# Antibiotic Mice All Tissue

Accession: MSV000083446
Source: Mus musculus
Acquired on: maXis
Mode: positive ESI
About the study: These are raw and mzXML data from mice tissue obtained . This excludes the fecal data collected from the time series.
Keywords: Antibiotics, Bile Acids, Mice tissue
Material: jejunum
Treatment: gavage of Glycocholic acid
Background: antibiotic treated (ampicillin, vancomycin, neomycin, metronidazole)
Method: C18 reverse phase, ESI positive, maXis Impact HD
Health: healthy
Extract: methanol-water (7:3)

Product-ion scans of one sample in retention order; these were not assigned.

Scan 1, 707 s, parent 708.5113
m/z (Th)	Abundance
439.2038	12
495.2657	71
496.2670	20
551.3296	100
552.3338	33
553.3370	6
607.3923	81
608.3937	37
609.3973	8
639.4867	3
663.4541	58
664.4593	25
665.4545	4

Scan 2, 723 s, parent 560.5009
m/z (Th)	Abundance
560.4997	100

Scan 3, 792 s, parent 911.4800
m/z (Th)	Abundance
105.0674	6
107.0905	5
255.2036	8
265.0059	5
269.2306	4
283.0171	100
284.0188	6
305.0031	6
340.2102	5
385.2701	25
386.7659	5
509.2038	58
510.2155	17
609.5303	6
627.5336	4
647.5163	5
649.4858	7
649.5280	11
650.5231	9
651.5248	6
908.5335	6
908.5808	5
909.5475	10
911.4810	52

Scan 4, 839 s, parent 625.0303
m/z (Th)	Abundance
393.9733	4
455.9887	3
475.9918	3
477.9880	5
540.0073	13
541.0101	3
558.0136	5
622.0295	100
623.0323	25
